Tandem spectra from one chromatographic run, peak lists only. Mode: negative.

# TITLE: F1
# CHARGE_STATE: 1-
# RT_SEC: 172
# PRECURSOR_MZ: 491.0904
|peak_mz|rel. int.|
|---:|---:|
|59.012|30|
|80.908|40|
|89.041|49|
|108.884|35|
|110.888|33|
|169.957|41|
|268.943|63|
|342.962|100|
|358.995|66|
|401.041|54|
|449.044|71|
|491.091|54|

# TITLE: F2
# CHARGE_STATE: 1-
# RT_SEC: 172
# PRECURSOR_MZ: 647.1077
|peak_mz|rel. int.|
|---:|---:|
|114.894|28|
|340.984|41|
|376.872|24|
|431.034|33|
|521.082|100|
|547.358|24|

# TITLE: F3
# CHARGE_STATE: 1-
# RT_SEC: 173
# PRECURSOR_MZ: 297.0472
|peak_mz|rel. int.|
|---:|---:|
|74.989|5|
|93.000|2|
|149.009|73|
|223.028|4|
|242.287|2|
|264.985|49|
|281.016|26|
|282.862|2|
|282.995|6|
|297.047|100|

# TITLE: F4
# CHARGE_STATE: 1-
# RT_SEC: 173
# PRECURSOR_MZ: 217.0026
|peak_mz|rel. int.|
|---:|---:|
|56.056|2|
|59.012|100|
|85.100|2|
|132.981|4|
|143.132|3|
|165.099|3|
|174.992|37|
|217.002|22|

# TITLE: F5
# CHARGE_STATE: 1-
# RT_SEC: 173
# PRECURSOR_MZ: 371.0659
|peak_mz|rel. int.|
|---:|---:|
|89.041|100|
|149.008|4|
|223.028|11|
|264.983|5|
|281.016|22|
|282.995|5|
|339.004|12|
|357.014|3|
|371.066|19|

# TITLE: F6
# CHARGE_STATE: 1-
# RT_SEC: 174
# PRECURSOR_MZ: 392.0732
|peak_mz|rel. int.|
|---:|---:|
|56.012|10|
|86.082|11|
|110.126|10|
|210.973|34|
|211.972|19|
|283.996|20|
|284.993|39|
|285.994|60|
|300.028|37|
|301.025|50|
|302.026|100|
|309.942|13|

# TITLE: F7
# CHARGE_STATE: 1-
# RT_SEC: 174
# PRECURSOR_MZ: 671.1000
|peak_mz|rel. int.|
|---:|---:|
|491.000|100|

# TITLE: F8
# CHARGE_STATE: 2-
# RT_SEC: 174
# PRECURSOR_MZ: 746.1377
|peak_mz|rel. int.|
|---:|---:|
|56.708|21|
|60.849|23|
|89.042|100|
|113.379|35|
|122.049|24|
|257.370|30|
|283.267|27|
|307.074|28|
|371.066|37|
|493.000|46|
|493.996|38|
|656.088|33|

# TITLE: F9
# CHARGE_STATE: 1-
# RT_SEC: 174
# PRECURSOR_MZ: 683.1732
|peak_mz|rel. int.|
|---:|---:|
|89.041|100|
|291.714|9|
|336.939|10|
|340.981|21|
|344.128|11|
|593.124|50|

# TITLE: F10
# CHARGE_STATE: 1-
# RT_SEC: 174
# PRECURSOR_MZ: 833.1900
|peak_mz|rel. int.|
|---:|---:|
|78.953|27|
|89.042|100|
|329.667|36|
|490.999|80|
|653.088|45|
|660.031|40|
|768.660|42|

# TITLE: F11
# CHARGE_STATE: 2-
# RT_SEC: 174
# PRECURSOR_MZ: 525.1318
|peak_mz|rel. int.|
|---:|---:|
|51.978|19|
|59.012|86|
|61.987|58|
|68.588|20|
|89.041|100|
|91.038|33|
|103.302|22|
|218.956|25|
|295.678|25|
|342.982|64|
|343.980|46|
|344.979|60|
|373.064|45|
|374.063|39|
|375.063|96|
|433.031|34|
|435.029|53|
|453.036|21|

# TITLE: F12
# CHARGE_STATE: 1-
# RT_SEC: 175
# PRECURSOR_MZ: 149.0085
|peak_mz|rel. int.|
|---:|---:|
|74.989|7|
|93.000|6|
|136.972|1|
|149.008|100|

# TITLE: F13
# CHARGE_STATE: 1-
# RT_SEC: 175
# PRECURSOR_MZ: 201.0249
|peak_mz|rel. int.|
|---:|---:|
|59.012|100|
|157.034|5|
|159.014|4|
|201.025|11|

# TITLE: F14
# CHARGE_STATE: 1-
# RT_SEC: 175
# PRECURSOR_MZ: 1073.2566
|peak_mz|rel. int.|
|---:|---:|
|89.041|10|
|127.079|11|
|150.983|11|
|222.053|11|
|340.985|20|
|384.254|13|
|431.034|15|
|521.080|100|
|611.492|17|
|793.773|12|

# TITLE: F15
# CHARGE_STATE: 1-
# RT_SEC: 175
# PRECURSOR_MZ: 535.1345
|peak_mz|rel. int.|
|---:|---:|
|50.914|8|
|51.917|8|
|57.927|8|
|70.076|8|
|74.034|7|
|89.041|100|
|235.914|10|
|282.997|11|
|355.035|38|
|385.904|10|
|445.087|65|

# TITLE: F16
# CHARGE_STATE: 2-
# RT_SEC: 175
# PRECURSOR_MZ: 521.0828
|peak_mz|rel. int.|
|---:|---:|
|50.955|2|
|59.012|45|
|81.320|3|
|89.041|100|
|96.535|3|
|108.715|3|
|114.783|3|
|149.009|3|
|159.540|4|
|217.106|3|
|243.748|3|
|281.016|22|
|282.996|28|
|299.026|21|
|339.004|7|
|340.983|97|
|342.962|12|
|355.036|6|
|371.066|84|
|398.971|13|
|415.002|27|
|431.033|45|
|445.085|10|
|449.042|6|
|461.116|9|
|505.053|9|
|521.083|67|

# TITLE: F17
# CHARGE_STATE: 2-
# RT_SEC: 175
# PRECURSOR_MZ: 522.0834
|peak_mz|rel. int.|
|---:|---:|
|59.012|48|
|89.041|100|
|90.041|9|
|149.008|4|
|281.015|9|
|282.016|9|
|282.995|13|
|283.996|11|
|299.026|10|
|300.028|8|
|335.907|4|
|340.003|13|
|340.982|45|
|341.983|86|
|342.961|5|
|343.962|4|
|355.035|5|
|371.066|31|
|372.067|81|
|372.114|5|
|398.972|5|
|399.970|15|
|415.000|5|
|416.002|24|
|417.979|6|
|424.080|4|
|431.033|11|
|432.034|52|
|434.010|4|
|435.155|4|
|446.086|6|
|450.044|4|
|462.120|16|
|476.211|4|
|506.051|10|
|522.083|69|

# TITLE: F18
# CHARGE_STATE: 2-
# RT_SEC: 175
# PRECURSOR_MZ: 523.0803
|peak_mz|rel. int.|
|---:|---:|
|59.012|46|
|88.063|4|
|89.041|100|
|90.041|11|
|90.046|3|
|91.038|12|
|104.706|3|
|149.008|5|
|185.954|4|
|195.219|3|
|233.244|4|
|281.017|7|
|282.020|4|
|282.990|6|
|283.016|11|
|283.994|5|
|284.993|15|
|299.027|4|
|301.026|7|
|340.978|23|
|341.981|19|
|342.981|89|
|344.960|10|
|359.012|4|
|371.066|14|
|372.066|12|
|373.064|73|
|400.967|21|
|416.007|5|
|417.002|24|
|433.032|48|
|447.084|8|
|451.043|5|
|463.114|12|
|507.050|8|
|523.081|84|

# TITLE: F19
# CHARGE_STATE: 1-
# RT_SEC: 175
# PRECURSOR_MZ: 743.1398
|peak_mz|rel. int.|
|---:|---:|
|89.041|73|
|223.027|7|
|490.933|7|
|490.999|100|
|491.065|11|
|509.890|8|
|529.504|7|
|563.042|11|
|653.088|39|

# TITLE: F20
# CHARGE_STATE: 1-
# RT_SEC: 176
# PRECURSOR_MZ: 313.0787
|peak_mz|rel. int.|
|---:|---:|
|74.989|15|
|91.021|100|
|93.000|11|

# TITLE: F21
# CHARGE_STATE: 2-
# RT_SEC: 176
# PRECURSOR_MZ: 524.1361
|peak_mz|rel. int.|
|---:|---:|
|52.153|8|
|59.012|53|
|61.987|46|
|63.752|6|
|76.352|7|
|85.991|8|
|89.041|100|
|90.041|17|
|91.038|23|
|92.159|11|
|128.886|8|
|162.951|9|
|166.606|8|
|283.995|12|
|285.992|14|
|340.983|23|
|341.985|35|
|342.980|60|
|343.982|75|
|345.961|13|
|372.066|13|
|373.063|33|
|374.065|72|
|400.970|11|
|401.967|15|
|414.983|9|
|418.000|32|
|432.036|11|
|433.030|16|
|434.031|68|
|448.084|10|
|464.116|10|
|508.053|16|

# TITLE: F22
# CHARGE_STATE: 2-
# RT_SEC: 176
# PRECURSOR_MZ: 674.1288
|peak_mz|rel. int.|
|---:|---:|
|56.734|3|
|61.987|100|
|63.898|3|
|83.007|4|
|92.158|8|
|143.679|4|
|491.003|5|
|491.999|18|
|492.998|19|
|493.999|42|

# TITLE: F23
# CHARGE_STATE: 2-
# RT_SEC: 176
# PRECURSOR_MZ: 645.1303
|peak_mz|rel. int.|
|---:|---:|
|50.347|62|
|51.469|66|
|53.758|66|
|60.424|58|
|124.259|79|
|129.292|84|
|280.672|88|
|406.659|81|
|414.566|92|
|462.765|100|

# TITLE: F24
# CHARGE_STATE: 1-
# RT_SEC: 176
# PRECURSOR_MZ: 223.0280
|peak_mz|rel. int.|
|---:|---:|
|74.989|5|
|93.000|3|
|149.009|4|
|206.997|2|
|223.028|100|

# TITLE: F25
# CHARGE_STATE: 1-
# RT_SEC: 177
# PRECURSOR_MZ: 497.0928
|peak_mz|rel. int.|
|---:|---:|
|67.956|85|
|83.894|82|
|246.805|83|
|330.130|100|
|401.274|95|
|445.885|82|
|452.406|92|
|464.235|99|

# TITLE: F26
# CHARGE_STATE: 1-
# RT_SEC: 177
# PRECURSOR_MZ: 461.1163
|peak_mz|rel. int.|
|---:|---:|
|89.041|92|
|264.984|4|
|281.016|33|
|282.996|11|
|339.004|17|
|355.036|7|
|371.066|100|
|445.087|11|
|461.120|2|

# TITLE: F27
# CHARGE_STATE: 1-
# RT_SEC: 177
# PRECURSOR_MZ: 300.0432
|peak_mz|rel. int.|
|---:|---:|
|125.918|25|
|149.010|48|
|151.005|43|
|184.964|26|
|267.983|34|
|283.995|100|
|300.045|100|

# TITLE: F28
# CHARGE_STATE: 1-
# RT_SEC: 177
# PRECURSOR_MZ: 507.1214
|peak_mz|rel. int.|
|---:|---:|
|53.895|5|
|62.959|6|
|89.041|65|
|95.969|6|
|140.007|6|
|281.015|20|
|282.996|8|
|299.027|7|
|371.066|100|
|445.086|15|
|461.113|9|

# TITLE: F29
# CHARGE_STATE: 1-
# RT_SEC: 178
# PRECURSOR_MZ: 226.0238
|peak_mz|rel. int.|
|---:|---:|
|57.714|4|
|68.577|4|
|70.371|4|
|74.326|4|
|102.920|4|
|130.976|4|
|154.764|4|
|195.355|6|
|226.026|100|

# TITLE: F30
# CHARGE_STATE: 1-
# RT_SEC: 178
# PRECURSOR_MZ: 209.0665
|peak_mz|rel. int.|
|---:|---:|
|74.989|3|
|80.049|2|
|93.000|3|
|135.871|2|
|149.009|100|
|150.987|3|
|167.019|7|

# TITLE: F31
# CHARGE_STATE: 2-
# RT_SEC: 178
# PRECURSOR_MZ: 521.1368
|peak_mz|rel. int.|
|---:|---:|
|59.012|12|
|69.366|2|
|79.492|2|
|89.041|48|
|149.008|3|
|208.977|2|
|266.964|6|
|268.943|3|
|279.968|2|
|281.015|4|
|282.995|17|
|293.568|2|
|299.026|5|
|340.983|100|
|342.962|9|
|357.016|3|
|371.066|23|
|398.970|15|
|415.002|17|
|431.032|42|
|449.044|5|
|505.053|6|

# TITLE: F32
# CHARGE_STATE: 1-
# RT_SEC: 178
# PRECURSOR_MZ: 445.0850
|peak_mz|rel. int.|
|---:|---:|
|89.041|100|
|163.061|2|
|264.985|3|
|266.964|3|
|282.995|11|
|339.005|8|
|355.035|44|
|357.016|9|
|445.085|44|

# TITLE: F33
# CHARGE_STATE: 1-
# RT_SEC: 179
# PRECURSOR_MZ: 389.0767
|peak_mz|rel. int.|
|---:|---:|
|59.012|9|
|89.042|2|
|109.138|2|
|149.009|11|
|150.987|3|
|151.006|4|
|165.040|8|
|167.037|5|
|208.976|32|
|266.964|10|
|268.944|3|
|281.014|2|
|282.995|67|
|299.027|100|
|301.005|9|
|317.039|4|
|373.044|5|

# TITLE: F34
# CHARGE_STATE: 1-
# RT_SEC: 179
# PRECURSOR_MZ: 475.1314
|peak_mz|rel. int.|
|---:|---:|
|70.045|42|
|89.042|100|
|100.060|44|
|183.865|52|
|276.767|46|
|385.083|98|
|405.324|53|
|405.924|63|
|470.857|60|

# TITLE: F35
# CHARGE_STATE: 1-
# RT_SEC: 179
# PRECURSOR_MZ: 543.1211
|peak_mz|rel. int.|
|---:|---:|
|56.945|22|
|218.148|26|
|221.049|30|
|278.710|36|
|286.252|30|
|354.128|30|
|371.065|100|
|381.460|35|
|482.403|28|

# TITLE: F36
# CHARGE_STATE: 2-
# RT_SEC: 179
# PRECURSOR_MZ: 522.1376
|peak_mz|rel. int.|
|---:|---:|
|53.153|3|
|59.012|12|
|72.734|3|
|74.419|3|
|75.157|3|
|89.041|64|
|90.041|7|
|90.045|6|
|205.366|3|
|267.964|5|
|282.017|4|
|282.995|14|
|283.996|15|
|300.030|4|
|340.983|59|
|341.983|100|
|342.963|7|
|343.962|7|
|361.967|3|
|372.067|14|
|398.969|7|
|399.971|15|
|415.002|8|
|416.003|29|
|417.980|4|
|431.034|9|
|432.033|67|
|434.015|4|
|440.628|4|
|446.091|4|
|450.045|6|
|506.051|9|

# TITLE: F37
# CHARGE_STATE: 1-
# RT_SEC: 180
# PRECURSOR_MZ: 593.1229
|peak_mz|rel. int.|
|---:|---:|
|59.081|11|
|76.097|11|
|89.041|100|
|415.002|18|
|431.033|17|
|517.163|14|
|593.122|29|

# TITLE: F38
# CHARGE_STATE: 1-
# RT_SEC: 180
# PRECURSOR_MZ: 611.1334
|peak_mz|rel. int.|
|---:|---:|
|89.041|36|
|135.979|6|
|205.928|6|
|282.997|12|
|340.983|93|
|398.968|18|
|415.001|16|
|416.980|6|
|431.032|35|
|521.083|100|
|595.260|7|

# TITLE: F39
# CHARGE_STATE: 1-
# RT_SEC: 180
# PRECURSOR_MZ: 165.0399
|peak_mz|rel. int.|
|---:|---:|
|74.989|7|
|91.021|5|
|93.000|6|
|149.008|100|
|165.040|16|

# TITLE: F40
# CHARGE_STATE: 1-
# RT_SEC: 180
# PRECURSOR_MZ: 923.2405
|peak_mz|rel. int.|
|---:|---:|
|71.943|18|
|89.041|64|
|97.035|18|
|120.025|16|
|371.066|100|
|383.187|21|
|445.085|26|
|449.305|20|
|461.116|44|
|484.085|23|
|588.364|22|

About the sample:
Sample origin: Homo sapiens
Instrument: Thermo Scientific Q Exactive Orbitrap
Preparation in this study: 40 µL CSF extracted with cold MeOH:MeCN:H2O (5:3:2), shaken, centrifuged; supernatant analysed by UHPLC-MS on Q Exactive or Exploris 120, positive and negative modes, metabolomics, lipidomics and oxylipin panels.
Treatment: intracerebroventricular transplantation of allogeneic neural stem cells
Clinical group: secondary progressive multiple sclerosis
Material: cerebrospinal fluid
Time: run-in start (before transplantation)
Method: lipidomics negative mode
Study: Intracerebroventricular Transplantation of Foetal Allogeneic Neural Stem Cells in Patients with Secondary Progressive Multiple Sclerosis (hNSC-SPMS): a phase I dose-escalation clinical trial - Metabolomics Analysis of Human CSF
